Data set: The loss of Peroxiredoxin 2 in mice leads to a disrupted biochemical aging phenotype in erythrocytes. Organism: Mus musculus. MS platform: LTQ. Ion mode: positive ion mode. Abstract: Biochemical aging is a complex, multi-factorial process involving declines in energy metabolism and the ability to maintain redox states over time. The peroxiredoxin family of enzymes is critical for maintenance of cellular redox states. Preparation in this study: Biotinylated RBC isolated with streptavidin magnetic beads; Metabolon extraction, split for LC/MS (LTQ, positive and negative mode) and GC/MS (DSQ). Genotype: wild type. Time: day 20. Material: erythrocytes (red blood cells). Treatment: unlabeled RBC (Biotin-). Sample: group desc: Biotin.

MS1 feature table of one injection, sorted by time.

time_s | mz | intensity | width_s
154 | 257.0 | 1.7e4 | 2
154 | 235.1 | 1.4e4 | 22
154 | 250.1 | 1.3e4 | 3
154 | 275.0 | 1.2e4 | 2
155 | 180.2 | 5.2e4 | 23
155 | 179.1 | 4.1e4 | 3
155 | 214.0 | 3.7e4 | 2
155 | 161.0 | 2.2e4 | 22
155 | 220.0 | 2.1e4 | 10
155 | 249.2 | 1.1e4 | 3
155 | 308.1 | 1.1e4 | 2
156 | 336.8 | 7.1e4 | 3
156 | 302.8 | 2.7e4 | 2
156 | 354.1 | 2.4e4 | 4
156 | 300.8 | 2.1e4 | 4
156 | 303.9 | 1.9e4 | 2
156 | 277.0 | 1.4e4 | 2
156 | 361.9 | 1.2e4 | 2
156 | 261.1 | 7.7e4 | 2
156 | 190.1 | 7.1e4 | 2
156 | 337.8 | 6.8e4 | 2
156 | 299.9 | 5.5e4 | 2
156 | 584.8 | 4.9e4 | 2
156 | 299.0 | 3.5e4 | 2
156 | 585.8 | 3.3e4 | 2
156 | 439.0 | 3.0e4 | 1
156 | 435.2 | 2.4e4 | 2
156 | 444.8 | 2.4e4 | 2
156 | 445.8 | 2.3e4 | 2
156 | 285.0 | 2.3e4 | 3
156 | 439.9 | 2.1e4 | 1
156 | 436.0 | 2.0e4 | 2
156 | 221.1 | 2.0e4 | 2
156 | 421.2 | 1.9e4 | 2
156 | 447.9 | 1.8e4 | 2
156 | 389.1 | 1.8e4 | 2
156 | 448.8 | 1.6e4 | 3
156 | 269.1 | 1.5e4 | 4
156 | 272.1 | 1.5e4 | 4
156 | 449.7 | 1.4e4 | 2
156 | 238.1 | 1.3e4 | 15
156 | 438.0 | 1.3e4 | 3
156 | 367.4 | 1.2e4 | 2
156 | 298.1 | 1.1e4 | 3
156 | 283.1 | 1.1e4 | 3
156 | 335.3 | 3.0e4 | 2
156 | 229.1 | 2.3e4 | 4
156 | 434.2 | 1.6e4 | 3
156 | 419.9 | 1.3e4 | 4
156 | 405.1 | 1.2e4 | 3
157 | 374.8 | 7.8e4 | 2
157 | 406.2 | 3.9e4 | 3
157 | 589.9 | 3.5e4 | 2
157 | 407.2 | 3.2e4 | 3
157 | 313.1 | 3.1e4 | 3
157 | 576.9 | 1.8e4 | 2
157 | 271.2 | 1.4e4 | 5
157 | 759.0 | 1.0e4 | 3
157 | 223.1 | 5.1e4 | 4
157 | 573.9 | 5.1e4 | 2
157 | 574.7 | 4.6e4 | 2
157 | 302.0 | 4.4e4 | 2
157 | 774.4 | 3.9e4 | 1
157 | 641.6 | 2.8e4 | 1
157 | 431.2 | 2.7e4 | 2
157 | 422.0 | 2.7e4 | 2
157 | 216.1 | 2.5e4 | 7
157 | 382.2 | 2.1e4 | 2
157 | 387.9 | 2.0e4 | 2
157 | 408.7 | 2.0e4 | 6
157 | 433.1 | 1.9e4 | 2
157 | 610.0 | 1.6e4 | 2
157 | 618.0 | 1.4e4 | 2
157 | 280.1 | 1.4e4 | 6
157 | 429.2 | 1.2e4 | 3
157 | 572.5 | 1.2e4 | 3
158 | 384.2 | 8.4e4 | 3
158 | 456.2 | 7.8e4 | 1
158 | 591.1 | 7.2e4 | 2
158 | 244.9 | 6.5e4 | 3
158 | 244.2 | 5.8e4 | 2
158 | 623.0 | 4.8e4 | 2
158 | 453.7 | 4.6e4 | 3
158 | 315.8 | 4.4e4 | 3
158 | 383.2 | 3.6e4 | 2
158 | 614.8 | 3.2e4 | 2
158 | 568.7 | 3.1e4 | 2
158 | 600.9 | 2.4e4 | 3
158 | 595.1 | 2.0e4 | 3
158 | 230.1 | 1.9e4 | 8
158 | 423.1 | 1.7e4 | 3
158 | 616.8 | 1.4e4 | 1
158 | 572.9 | 1.3e4 | 2
158 | 594.0 | 1.2e4 | 2
158 | 620.8 | 1.1e4 | 2
158 | 425.1 | 1.1e4 | 2
158 | 311.1 | 1.1e4 | 4
158 | 366.9 | 2.4e4 | 2
158 | 287.1 | 1.5e4 | 4
158 | 454.2 | 1.1e4 | 2
158 | 479.2 | 1.8e4 | 3
158 | 314.0 | 1.5e4 | 4
158 | 600.7 | 1.3e4 | 2
158 | 257.2 | 1.2e4 | 6
159 | 412.5 | 1.5e4 | 2
159 | 180.2 | 5.2e4 | 7
159 | 192.1 | 2.7e4 | 5
159 | 140.2 | 2.3e4 | 2
160 | 251.0 | 2.5e4 | 6
160 | 268.1 | 5.1e4 | 2
160 | 273.1 | 1.6e4 | 4
160 | 220.0 | 1.3e4 | 2
160 | 312.2 | 1.2e4 | 7
161 | 344.1 | 7.4e4 | 2
161 | 403.2 | 2.9e4 | 3
161 | 404.2 | 2.0e4 | 2
161 | 517.2 | 1.1e4 | 4
161 | 194.2 | 2.6e4 | 6
161 | 516.2 | 1.5e4 | 3
161 | 259.3 | 1.2e4 | 6
162 | 357.4 | 5.9e4 | 2
162 | 121.2 | 3.8e4 | 5
162 | 411.5 | 3.5e4 | 5
162 | 258.1 | 2.4e4 | 3
162 | 363.2 | 2.4e4 | 2
162 | 162.1 | 2.1e4 | 6
162 | 138.2 | 1.5e4 | 7
162 | 341.2 | 1.4e4 | 2
162 | 585.0 | 1.1e4 | 3
162 | 417.3 | 3.5e4 | 6
162 | 372.2 | 3.1e4 | 2
162 | 163.1 | 2.9e4 | 6
162 | 104.2 | 2.1e4 | 9
162 | 220.2 | 1.3e4 | 8
163 | 175.0 | 2.7e4 | 6
163 | 401.4 | 1.1e4 | 1
163 | 237.1 | 1.1e4 | 5
163 | 209.1 | 4.1e4 | 3
163 | 409.1 | 1.4e4 | 6
164 | 394.4 | 8.3e4 | 17
164 | 222.1 | 7.6e4 | 2
164 | 330.9 | 2.8e4 | 3
164 | 407.4 | 2.5e4 | 3
164 | 387.5 | 2.4e4 | 2
164 | 511.8 | 2.2e4 | 3
164 | 485.0 | 2.1e4 | 2
164 | 386.2 | 1.9e4 | 3
164 | 306.0 | 1.7e4 | 3
164 | 367.1 | 1.6e4 | 4
164 | 314.1 | 1.4e4 | 2
164 | 286.1 | 1.2e4 | 7
164 | 507.7 | 1.2e4 | 4
164 | 379.7 | 1.1e4 | 4
164 | 364.9 | 1.1e4 | 3
165 | 259.8 | 8.4e4 | 2
165 | 367.9 | 5.9e4 | 2
165 | 262.9 | 4.1e4 | 3
165 | 315.3 | 3.4e4 | 2
165 | 533.5 | 3.3e4 | 3
165 | 284.3 | 2.7e4 | 3
165 | 380.6 | 2.5e4 | 3
165 | 306.7 | 2.5e4 | 2
165 | 384.1 | 2.4e4 | 3
165 | 527.9 | 2.2e4 | 4
165 | 226.2 | 2.0e4 | 3
165 | 469.3 | 1.9e4 | 4
165 | 361.9 | 1.3e4 | 2
165 | 500.9 | 1.1e4 | 2
165 | 495.6 | 1.1e4 | 2
165 | 292.0 | 1.1e4 | 8
165 | 231.2 | 5.2e4 | 2
165 | 308.0 | 3.2e4 | 2
165 | 369.5 | 2.9e4 | 3
165 | 333.9 | 2.8e4 | 2
165 | 510.5 | 2.1e4 | 2
165 | 302.2 | 2.1e4 | 3
165 | 374.0 | 1.4e4 | 3
165 | 453.9 | 1.3e4 | 3
165 | 860.7 | 1.1e4 | 3
165 | 851.7 | 2.8e4 | 2
165 | 350.9 | 2.4e4 | 3
165 | 509.0 | 1.4e4 | 3
165 | 317.8 | 1.3e4 | 3
165 | 474.0 | 1.3e4 | 4
165 | 344.7 | 1.2e4 | 4
166 | 309.2 | 2.3e4 | 3
166 | 312.5 | 1.4e4 | 2
166 | 300.0 | 1.1e4 | 2
167 | 221.1 | 1.2e4 | 5
167 | 121.1 | 3.8e4 | 10
167 | 272.1 | 1.5e4 | 6
167 | 269.2 | 1.1e4 | 10
167 | 412.6 | 1.5e4 | 3
168 | 430.3 | 5.6e4 | 2
168 | 188.1 | 3.4e4 | 8
168 | 213.0 | 1.9e4 | 18
168 | 134.2 | 1.8e4 | 47
168 | 141.2 | 1.4e4 | 5
168 | 408.8 | 1.3e4 | 5
168 | 336.7 | 1.2e4 | 10
